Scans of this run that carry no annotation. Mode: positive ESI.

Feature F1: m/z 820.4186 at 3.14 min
{"MZ": [143.080, 160.042, 168.065, 173.088, 185.071, 186.073, 189.087, 219.793, 227.001, 269.019, 286.139, 305.245, 324.255, 372.090, 381.171, 383.194, 383.235, 384.218, 400.087, 438.238, 450.054, 457.974, 513.306, 535.287, 550.126, 559.246, 568.143, 588.724, 627.050, 630.999, 650.362, 665.185, 678.297, 688.399, 733.117, 820.422], "relInt": [127, 116, 114, 114, 125, 153, 151, 123, 145, 156, 120, 114, 129, 112, 136, 337, 120, 140, 147, 142, 123, 120, 116, 169, 127, 123, 127, 120, 118, 142, 151, 125, 116, 114, 114, 999]}

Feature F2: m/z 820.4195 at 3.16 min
{"MZ": [127.085, 129.096, 158.174, 204.090, 217.116, 250.120, 251.073, 268.125, 269.152, 301.074, 331.121, 342.657, 344.167, 360.660, 383.195, 384.190, 410.238, 420.011, 428.182, 440.216, 441.245, 481.238, 485.955, 506.222, 517.286, 525.264, 530.288, 532.249, 632.947, 688.185, 701.136, 701.294, 741.363, 772.414, 817.710, 820.411], "relInt": [138, 125, 148, 130, 166, 130, 145, 169, 156, 176, 150, 132, 132, 171, 278, 132, 158, 127, 127, 192, 257, 145, 187, 140, 135, 138, 130, 130, 145, 143, 130, 130, 153, 132, 138, 999]}

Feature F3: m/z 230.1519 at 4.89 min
{"MZ": [81.041, 88.900, 92.056, 114.858, 115.047, 118.941, 120.017, 130.062, 146.058, 146.079, 148.851, 155.062, 156.078, 158.059, 159.066, 159.101, 160.068, 161.040, 168.078, 169.087, 170.060, 170.099, 172.073, 173.082, 174.081, 177.041, 183.062, 183.094, 184.074, 185.086, 187.083, 189.111, 199.094, 213.097, 214.119, 230.153], "relInt": [60, 77, 82, 84, 68, 99, 64, 175, 155, 78, 103, 70, 74, 88, 999, 57, 165, 84, 103, 87, 84, 73, 397, 148, 82, 122, 77, 117, 482, 71, 61, 103, 57, 92, 88, 302]}

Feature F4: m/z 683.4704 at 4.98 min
{"MZ": [120.082, 149.093, 174.181, 201.125, 202.096, 206.049, 212.053, 244.136, 257.040, 295.226, 299.050, 350.116, 351.654, 352.963, 353.135, 353.228, 354.232, 355.241, 358.181, 359.183, 366.057, 369.194, 376.992, 383.691, 398.197, 410.956, 464.125, 467.154, 479.161, 489.006, 512.248, 529.081, 530.220, 552.250, 573.100, 631.344], "relInt": [73, 96, 100, 78, 103, 67, 85, 69, 85, 70, 67, 67, 103, 137, 96, 999, 299, 72, 81, 78, 70, 157, 115, 82, 87, 82, 75, 69, 69, 70, 73, 76, 73, 69, 73, 100]}

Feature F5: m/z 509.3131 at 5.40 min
{"MZ": [46.996, 145.048, 148.088, 173.824, 184.125, 197.086, 208.923, 216.125, 219.019, 242.149, 244.165, 246.992, 265.179, 266.150, 267.148, 267.941, 268.142, 268.173, 269.103, 269.126, 274.073, 274.126, 279.042, 307.172, 308.993, 323.007, 350.182, 355.237, 374.133, 375.209, 376.208, 379.183, 391.179, 409.164, 465.985, 469.183], "relInt": [135, 147, 95, 97, 115, 107, 103, 105, 89, 123, 193, 103, 91, 999, 288, 97, 81, 79, 141, 103, 83, 75, 111, 97, 77, 75, 91, 83, 113, 83, 95, 87, 95, 89, 85, 117]}

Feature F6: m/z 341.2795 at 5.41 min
{"MZ": [57.074, 95.067, 95.085, 101.946, 107.098, 115.081, 127.006, 159.067, 173.080, 184.077, 188.958, 195.040, 206.029, 213.021, 240.229, 244.167, 303.182, 304.200], "relInt": [122, 115, 134, 103, 118, 73, 95, 115, 89, 67, 111, 134, 136, 75, 105, 999, 97, 61]}

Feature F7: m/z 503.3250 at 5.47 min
{"MZ": [120.966, 124.026, 173.078, 184.034, 185.163, 196.074, 227.148, 235.007, 244.077, 244.168, 245.171, 260.163, 260.201, 260.275, 261.166, 262.174, 364.032, 376.208, 441.208, 452.161, 466.282], "relInt": [20, 23, 25, 26, 26, 24, 21, 23, 24, 999, 177, 479, 21, 22, 124, 43, 25, 22, 20, 26, 20]}

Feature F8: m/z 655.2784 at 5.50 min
{"MZ": [143.104, 173.125, 195.101, 198.991, 229.870, 234.106, 243.130, 260.166, 267.037, 273.087, 330.857, 336.985, 354.923, 366.924, 368.132, 375.195, 394.205, 403.259, 409.159, 410.174, 442.165, 451.181, 489.380, 505.200, 523.253, 528.898, 534.003, 538.168, 543.401, 546.166, 566.041, 597.277, 610.692, 613.166, 624.341, 655.275], "relInt": [107, 129, 114, 116, 111, 153, 109, 101, 96, 105, 96, 98, 129, 109, 103, 109, 153, 101, 230, 201, 120, 251, 96, 103, 101, 101, 118, 103, 111, 98, 160, 103, 101, 101, 105, 999]}

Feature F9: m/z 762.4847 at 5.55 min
{"MZ": [134.950, 135.002, 152.005, 162.055, 184.070, 192.039, 196.013, 206.997, 212.032, 224.990, 242.152, 244.166, 244.210, 245.173, 260.005, 260.162, 260.214, 261.164, 270.230, 297.895, 359.216, 406.190, 435.042, 442.165, 460.837, 486.271, 503.325, 510.850, 511.160, 619.858, 625.717, 650.978, 661.903, 709.652, 723.792, 760.569], "relInt": [89, 111, 115, 95, 279, 139, 122, 95, 84, 100, 97, 591, 104, 184, 95, 999, 82, 292, 84, 89, 122, 91, 100, 109, 93, 108, 93, 128, 84, 86, 133, 102, 91, 104, 82, 86]}

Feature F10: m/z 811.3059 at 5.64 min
{"MZ": [123.120, 148.029, 184.071, 260.137, 289.955, 295.105, 310.270, 356.114, 367.297, 367.739, 369.032, 372.236, 385.319, 391.159, 394.267, 409.165, 411.040, 411.148, 425.133, 425.195, 426.137, 427.138, 489.014, 492.246, 534.999, 592.965, 597.864, 605.921, 629.556, 631.228, 632.662, 672.247, 683.889, 688.685, 769.008, 769.929], "relInt": [76, 53, 183, 54, 59, 63, 56, 65, 52, 53, 54, 75, 48, 55, 55, 96, 50, 56, 999, 66, 323, 157, 50, 52, 53, 70, 56, 79, 54, 54, 54, 50, 54, 60, 50, 61]}

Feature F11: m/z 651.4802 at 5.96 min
{"MZ": [335.217, 336.223, 337.234, 338.238, 339.242, 340.280], "relInt": [126, 45, 999, 235, 44, 31]}

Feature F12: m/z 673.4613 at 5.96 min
{"MZ": [135.114, 164.928, 184.069, 186.904, 202.104, 257.154, 296.302, 303.878, 308.941, 312.993, 318.223, 320.223, 335.221, 337.135, 337.244, 339.244, 341.207, 354.193, 355.204, 357.200, 358.110, 359.218, 360.216, 360.257, 381.102, 433.141, 439.294, 469.141, 492.212, 512.330, 528.116, 536.192, 586.195, 590.964, 655.409, 660.426], "relInt": [94, 121, 86, 118, 99, 118, 94, 97, 110, 103, 121, 112, 121, 95, 99, 88, 999, 99, 99, 204, 94, 939, 220, 107, 141, 94, 134, 92, 97, 99, 136, 101, 92, 95, 88, 105]}

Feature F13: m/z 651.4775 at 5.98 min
{"MZ": [49.064, 176.069, 192.169, 194.020, 201.122, 202.096, 218.066, 263.088, 279.198, 290.016, 312.294, 319.222, 319.977, 321.134, 329.289, 335.181, 335.217, 336.226, 336.259, 337.198, 337.233, 337.267, 338.238, 339.009, 339.241, 340.251, 340.967, 379.272, 396.845, 401.166, 410.190, 470.236, 516.093, 530.122, 615.520, 616.448], "relInt": [55, 54, 68, 64, 64, 62, 77, 58, 55, 55, 60, 99, 61, 55, 62, 62, 358, 87, 58, 56, 999, 125, 161, 55, 76, 54, 62, 69, 60, 60, 66, 61, 60, 59, 54, 72]}

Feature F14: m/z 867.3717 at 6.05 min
{"MZ": [437.195, 438.199, 453.168, 454.170, 455.167], "relInt": [35, 21, 999, 300, 169]}

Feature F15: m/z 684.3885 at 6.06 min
{"MZ": [268.168, 269.172, 270.184, 271.187, 272.188, 437.190, 438.203], "relInt": [818, 155, 999, 223, 34, 36, 21]}

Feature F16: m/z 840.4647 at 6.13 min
{"MZ": [118.904, 119.083, 128.836, 135.078, 147.064, 216.055, 251.139, 254.246, 255.248, 281.136, 284.900, 285.240, 285.299, 286.243, 292.115, 359.680, 360.159, 365.201, 397.210, 408.252, 413.231, 413.270, 415.210, 416.205, 423.310, 426.260, 426.699, 427.264, 428.263, 437.186, 438.190, 440.198, 454.162, 531.268, 579.533, 580.284], "relInt": [78, 755, 70, 293, 80, 93, 76, 121, 104, 321, 83, 700, 83, 596, 67, 92, 75, 104, 70, 257, 81, 84, 999, 71, 88, 915, 88, 163, 81, 122, 118, 67, 85, 69, 75, 73]}

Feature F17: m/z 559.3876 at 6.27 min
{"MZ": [167.977, 270.184, 271.187, 272.200, 272.251, 273.203, 274.204, 285.201, 288.195, 289.198, 290.201, 294.186, 497.149], "relInt": [21, 216, 64, 999, 47, 209, 27, 55, 716, 194, 52, 49, 26]}

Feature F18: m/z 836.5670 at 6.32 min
{"MZ": [140.165, 147.843, 164.030, 169.050, 172.137, 184.070, 227.171, 250.154, 265.269, 272.198, 273.218, 279.207, 283.014, 289.204, 292.165, 293.172, 294.181, 295.182, 312.265, 318.276, 324.033, 342.988, 368.212, 433.434, 434.225, 526.992, 536.370, 549.282, 556.039, 577.519, 577.586, 598.248, 605.568, 639.163, 774.398, 780.806], "relInt": [82, 93, 70, 90, 96, 197, 80, 68, 62, 173, 83, 73, 66, 75, 255, 72, 999, 191, 80, 77, 77, 75, 79, 70, 63, 65, 66, 70, 70, 79, 76, 65, 93, 103, 72, 65]}

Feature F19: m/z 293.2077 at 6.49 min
{"MZ": [56.056, 76.054, 107.081, 108.052, 116.047, 117.063, 120.043, 129.064, 135.114, 154.061, 159.066, 160.078, 163.003, 167.070, 168.077, 168.839, 172.025, 172.075, 180.080, 183.067, 184.073, 185.081, 192.080, 196.075, 198.094, 208.075, 209.080, 211.092, 221.112, 222.088, 222.109, 223.091, 236.109, 238.116, 266.149, 291.127], "relInt": [143, 137, 115, 117, 113, 157, 133, 113, 113, 113, 367, 107, 105, 99, 123, 139, 137, 123, 95, 236, 999, 266, 125, 211, 161, 137, 214, 101, 133, 157, 125, 99, 314, 135, 161, 105]}

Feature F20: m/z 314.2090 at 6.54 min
{"MZ": [84.072, 95.089, 115.022, 120.043, 121.099, 129.067, 132.079, 156.087, 158.059, 159.066, 162.052, 167.071, 170.065, 172.073, 173.074, 176.009, 176.064, 183.066, 184.074, 186.091, 188.079, 196.070, 197.091, 198.087, 201.108, 202.082, 213.113, 214.116, 216.089, 223.103, 224.105, 232.121, 245.130, 270.145, 294.914, 314.209], "relInt": [76, 94, 80, 81, 71, 89, 75, 87, 220, 999, 92, 96, 76, 235, 149, 81, 132, 112, 377, 75, 70, 71, 81, 143, 72, 80, 80, 74, 92, 74, 168, 81, 70, 71, 72, 525]}

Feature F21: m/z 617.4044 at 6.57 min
{"MZ": [91.050, 167.977, 177.044, 186.000, 199.937, 221.148, 241.079, 246.096, 299.135, 302.210, 308.124, 314.211, 315.213, 317.943, 318.198, 320.198, 321.199, 321.259, 323.207, 323.271, 324.090, 338.215, 382.807, 396.917, 400.238, 433.232, 437.196, 447.296, 453.205, 456.198, 459.307, 495.117, 498.255, 498.289, 542.317, 597.228], "relInt": [121, 127, 89, 117, 123, 97, 83, 111, 109, 93, 83, 103, 123, 93, 113, 999, 182, 83, 93, 109, 83, 111, 127, 89, 115, 89, 125, 85, 121, 117, 101, 83, 194, 121, 103, 107]}

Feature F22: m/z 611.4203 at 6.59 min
{"MZ": [104.105, 129.069, 168.191, 173.075, 176.070, 201.043, 209.177, 211.914, 216.101, 241.287, 246.165, 251.058, 256.982, 267.290, 281.932, 298.217, 299.220, 300.220, 311.665, 312.188, 313.243, 313.357, 314.210, 314.296, 314.362, 315.214, 316.213, 319.192, 325.226, 337.182, 400.143, 433.220, 459.039, 465.222, 498.247, 571.217], "relInt": [35, 40, 35, 48, 37, 36, 37, 40, 42, 34, 33, 42, 44, 37, 33, 850, 229, 35, 37, 33, 42, 96, 999, 49, 41, 259, 35, 37, 35, 46, 41, 37, 42, 37, 82, 37]}

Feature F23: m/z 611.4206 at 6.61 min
{"MZ": [89.054, 121.099, 125.094, 148.034, 203.177, 211.104, 220.123, 227.205, 262.792, 266.258, 284.062, 293.132, 296.332, 297.090, 297.203, 298.216, 298.259, 298.287, 298.335, 299.217, 300.230, 301.273, 308.979, 313.357, 314.211, 314.363, 315.210, 315.273, 350.852, 478.226, 490.156, 497.877, 498.239, 524.809, 550.192, 609.396], "relInt": [68, 73, 76, 55, 78, 66, 88, 56, 58, 70, 62, 55, 162, 55, 56, 807, 55, 58, 80, 271, 86, 76, 79, 90, 999, 146, 253, 60, 70, 60, 61, 56, 56, 71, 66, 68]}

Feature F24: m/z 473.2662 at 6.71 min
{"MZ": [120.964, 145.992, 161.171, 162.894, 164.005, 176.975, 176.994, 189.147, 192.952, 194.999, 221.136, 239.227, 256.864, 257.942, 260.827, 275.999, 288.937, 313.268, 314.277, 335.255, 353.265, 381.241, 389.150, 393.215, 415.220, 432.182, 433.234, 434.238, 434.317, 434.959, 438.253, 455.256, 457.188, 458.264, 467.240, 468.216], "relInt": [27, 62, 27, 29, 26, 31, 32, 26, 31, 70, 32, 28, 38, 25, 24, 25, 27, 136, 24, 35, 54, 30, 30, 34, 125, 32, 999, 130, 33, 24, 24, 25, 24, 34, 43, 28]}

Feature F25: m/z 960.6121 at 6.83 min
{"MZ": [259.064, 289.319, 308.293, 339.288, 339.339, 340.291, 340.342, 341.291, 419.252, 419.347, 420.252, 462.298, 462.353, 463.303, 476.277, 480.306, 481.256, 481.312, 482.314, 483.321, 503.291], "relInt": [20, 22, 30, 277, 33, 48, 25, 36, 58, 21, 21, 313, 28, 84, 20, 999, 22, 364, 86, 28, 24]}

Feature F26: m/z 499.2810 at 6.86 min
{"MZ": [104.104, 115.096, 120.962, 133.067, 145.998, 155.006, 164.006, 184.071, 185.073, 195.005, 222.181, 234.136, 256.113, 297.251, 301.961, 307.231, 313.273, 326.780, 339.286, 340.288, 345.655, 346.968, 392.954, 400.783, 427.109, 437.196, 441.238, 441.285, 457.187, 459.248, 459.306, 459.336, 460.246, 475.211, 478.327, 496.341], "relInt": [39, 35, 32, 37, 64, 40, 44, 121, 70, 32, 34, 32, 43, 36, 34, 40, 116, 40, 218, 31, 34, 39, 35, 40, 36, 39, 210, 59, 36, 999, 80, 36, 124, 105, 44, 55]}

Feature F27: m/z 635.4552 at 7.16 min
{"MZ": [139.855, 172.091, 181.913, 184.069, 186.022, 186.955, 230.760, 238.191, 239.259, 242.284, 257.005, 264.270, 300.237, 302.034, 319.114, 319.193, 319.257, 320.199, 334.298, 334.963, 335.220, 337.106, 337.205, 337.946, 338.205, 338.251, 339.120, 339.191, 340.975, 341.290, 342.194, 343.221, 355.217, 373.231, 479.240, 617.464], "relInt": [60, 55, 54, 55, 55, 47, 58, 52, 51, 47, 70, 70, 51, 57, 70, 579, 81, 91, 65, 57, 127, 55, 999, 89, 340, 72, 54, 168, 53, 57, 59, 56, 407, 54, 64, 74]}

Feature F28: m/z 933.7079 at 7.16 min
{"MZ": [115.988, 156.937, 216.924, 262.883, 297.354, 313.057, 319.196, 320.195, 322.258, 329.102, 335.021, 337.164, 337.203, 338.204, 339.192, 340.200, 340.230, 343.219, 355.216, 356.217, 373.234, 410.505, 577.306, 599.435, 600.437, 617.441, 617.509, 618.316, 618.447, 619.450, 630.476, 632.451, 635.457, 636.457, 636.620, 637.458], "relInt": [59, 57, 56, 64, 59, 58, 130, 90, 69, 64, 62, 92, 467, 108, 350, 61, 83, 343, 622, 205, 94, 54, 62, 156, 77, 339, 59, 73, 118, 73, 55, 66, 999, 567, 58, 171]}

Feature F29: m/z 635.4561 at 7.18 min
{"MZ": [163.077, 177.103, 184.072, 194.017, 197.044, 242.282, 252.262, 268.074, 275.781, 308.236, 313.268, 319.194, 320.197, 321.195, 321.237, 336.281, 337.127, 337.203, 338.099, 338.208, 339.192, 339.358, 340.134, 341.202, 355.217, 355.257, 356.213, 357.223, 373.230, 378.240, 424.309, 599.432, 601.097, 621.067, 633.529, 635.457], "relInt": [53, 53, 130, 63, 84, 122, 60, 77, 70, 67, 53, 708, 90, 65, 60, 74, 71, 999, 60, 270, 132, 63, 55, 64, 453, 67, 73, 65, 78, 58, 79, 64, 65, 73, 65, 55]}

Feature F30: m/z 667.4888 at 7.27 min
{"MZ": [115.084, 116.067, 133.088, 147.863, 157.089, 159.070, 165.104, 167.988, 183.231, 209.192, 242.279, 243.288, 308.072, 309.189, 313.352, 318.990, 321.243, 323.269, 323.307, 324.252, 325.264, 326.247, 327.255, 341.277, 342.247, 342.282, 343.223, 343.247, 359.288, 360.290, 369.767, 534.706, 649.476, 649.615, 650.484, 650.637], "relInt": [939, 226, 239, 163, 168, 221, 160, 195, 150, 237, 158, 197, 158, 176, 255, 205, 150, 558, 150, 429, 192, 618, 271, 755, 502, 300, 263, 245, 187, 187, 192, 163, 999, 158, 644, 163]}

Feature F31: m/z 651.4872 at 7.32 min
{"MZ": [115.082, 116.071, 123.043, 130.065, 190.127, 202.147, 209.099, 215.182, 264.273, 268.895, 281.154, 299.996, 301.136, 304.828, 312.990, 324.232, 324.266, 325.231, 326.245, 326.310, 327.248, 327.337, 328.255, 340.295, 340.790, 350.372, 357.155, 371.132, 371.167, 373.284, 422.292, 456.096, 509.808, 609.298, 616.389, 631.174], "relInt": [80, 48, 62, 80, 88, 51, 62, 49, 46, 53, 64, 50, 74, 50, 70, 149, 50, 66, 999, 86, 351, 60, 86, 55, 75, 54, 47, 49, 53, 52, 69, 48, 62, 60, 46, 53]}

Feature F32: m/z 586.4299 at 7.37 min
{"MZ": [87.968, 96.042, 98.019, 109.022, 109.103, 124.035, 126.051, 143.844, 144.063, 164.005, 168.034, 181.082, 186.066, 188.063, 226.216, 233.231, 242.285, 247.197, 282.186, 293.231, 300.347, 304.225, 316.217, 319.224, 322.241, 323.238, 327.183, 352.248, 360.159, 364.279, 370.259, 371.194, 377.347, 388.280, 539.238, 584.343], "relInt": [115, 199, 113, 131, 127, 117, 166, 108, 999, 115, 121, 129, 129, 121, 240, 123, 125, 115, 119, 123, 115, 156, 133, 121, 348, 248, 125, 121, 135, 147, 229, 125, 156, 129, 139, 115]}

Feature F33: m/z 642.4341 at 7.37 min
{"MZ": [77.963, 79.058, 89.057, 90.946, 109.099, 119.080, 133.086, 177.110, 183.864, 216.145, 228.092, 240.093, 263.127, 265.273, 286.059, 301.141, 301.195, 302.141, 303.125, 304.998, 306.020, 310.235, 319.226, 320.219, 348.227, 351.233, 364.280, 364.340, 365.284, 366.251, 368.075, 412.109, 468.220, 636.960, 639.408, 640.414], "relInt": [108, 110, 142, 73, 100, 72, 107, 127, 69, 80, 69, 80, 64, 80, 77, 478, 73, 76, 88, 77, 68, 72, 154, 87, 92, 83, 999, 145, 398, 66, 64, 74, 66, 83, 125, 79]}

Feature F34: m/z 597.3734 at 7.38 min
{"MZ": [116.067, 119.084, 162.078, 231.921, 236.129, 254.090, 281.234, 301.140, 301.237, 302.140, 318.089, 319.223, 320.226, 595.374, 595.485], "relInt": [23, 21, 24, 23, 21, 23, 20, 147, 21, 34, 21, 999, 266, 50, 23]}

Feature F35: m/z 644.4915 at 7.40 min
{"MZ": [115.088, 133.081, 134.089, 184.067, 185.988, 221.145, 265.157, 272.171, 290.937, 301.138, 303.102, 319.222, 320.223, 320.265, 321.217, 321.231, 330.213, 343.253, 345.230, 348.233, 349.238, 350.115, 351.146, 352.227, 352.282, 357.011, 364.280, 365.201, 375.241, 385.167, 459.289, 459.323, 471.342, 501.244, 526.294, 533.386], "relInt": [123, 325, 138, 112, 121, 180, 121, 138, 116, 304, 112, 999, 133, 152, 176, 195, 123, 112, 112, 187, 154, 140, 169, 114, 123, 145, 266, 123, 130, 121, 147, 123, 121, 114, 166, 138]}

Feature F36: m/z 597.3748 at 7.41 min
{"MZ": [101.055, 123.118, 133.081, 149.020, 168.028, 177.113, 186.778, 216.121, 229.894, 237.105, 257.217, 260.165, 272.899, 279.161, 279.222, 280.233, 290.998, 298.255, 300.234, 301.137, 302.143, 305.237, 318.826, 319.115, 319.223, 319.260, 320.225, 321.229, 322.285, 341.208, 341.315, 415.259, 456.057, 485.298, 503.266, 595.374], "relInt": [30, 28, 29, 22, 26, 28, 26, 23, 30, 33, 30, 27, 28, 29, 28, 25, 24, 31, 23, 244, 47, 31, 34, 24, 999, 79, 119, 76, 27, 24, 22, 30, 23, 26, 27, 40]}

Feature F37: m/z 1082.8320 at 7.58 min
{"MZ": [86.092, 317.065, 595.603, 599.503, 661.700, 723.487, 725.435, 725.473, 741.413, 754.586, 756.537, 757.527, 757.569, 780.485, 780.548, 780.640, 780.702, 781.549, 781.619, 782.439, 782.565, 782.657, 783.568, 783.662, 784.577, 784.666, 786.606, 789.831, 833.567, 853.665, 900.564, 948.999, 949.397, 1040.690, 1045.236, 1047.608], "relInt": [58, 61, 42, 52, 44, 109, 52, 74, 54, 46, 41, 56, 41, 45, 190, 48, 41, 92, 73, 74, 999, 130, 495, 46, 159, 44, 51, 54, 46, 44, 46, 41, 47, 60, 41, 53]}

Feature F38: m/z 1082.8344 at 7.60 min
{"MZ": [388.111, 420.191, 483.326, 577.502, 595.181, 661.249, 662.487, 664.443, 665.299, 679.339, 723.419, 723.494, 725.516, 756.570, 758.359, 779.420, 779.919, 780.544, 781.551, 781.604, 782.225, 782.566, 782.861, 782.976, 783.564, 784.583, 786.629, 791.515, 810.706, 811.510, 916.033, 951.389, 969.922, 994.573, 1000.010, 1018.976], "relInt": [105, 81, 97, 120, 101, 77, 101, 73, 86, 73, 109, 139, 77, 107, 88, 73, 75, 208, 120, 178, 79, 999, 109, 71, 979, 236, 90, 96, 107, 92, 86, 73, 82, 122, 96, 109]}

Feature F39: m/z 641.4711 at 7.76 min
{"MZ": [111.078, 115.082, 127.071, 133.086, 159.073, 181.077, 190.121, 259.208, 281.175, 286.160, 291.199, 298.136, 308.993, 311.027, 321.239, 324.248, 325.330, 327.222, 327.258, 335.217, 337.259, 340.258, 343.219, 344.226, 345.235, 345.262, 346.229, 371.083, 432.467, 437.201, 457.137, 524.181, 537.053, 620.468, 638.150, 639.371], "relInt": [102, 151, 144, 104, 102, 95, 176, 102, 136, 115, 125, 93, 123, 121, 95, 129, 146, 93, 93, 93, 129, 106, 999, 458, 112, 146, 178, 129, 100, 142, 136, 102, 106, 112, 95, 110]}

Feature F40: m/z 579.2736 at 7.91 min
{"MZ": [89.052, 115.085, 116.069, 119.083, 137.065, 145.048, 159.021, 166.086, 184.070, 189.117, 201.131, 202.113, 207.046, 213.079, 237.212, 245.249, 247.120, 247.217, 271.129, 275.210, 282.137, 295.314, 302.255, 317.213, 382.135, 385.144, 398.316, 401.186, 404.365, 405.329, 413.179, 444.090, 560.253, 561.265, 575.420, 579.275], "relInt": [123, 323, 143, 188, 180, 164, 133, 125, 337, 141, 138, 123, 133, 170, 125, 154, 156, 138, 136, 203, 130, 123, 128, 128, 125, 133, 146, 133, 138, 146, 136, 123, 138, 216, 130, 999]}

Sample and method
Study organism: Homo sapiens
Mass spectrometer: maXis
Preparation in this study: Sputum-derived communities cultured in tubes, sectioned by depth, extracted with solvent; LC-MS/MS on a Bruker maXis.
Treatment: untreated
Material: sputum culture section
Dataset: 3D WinCF Tubes
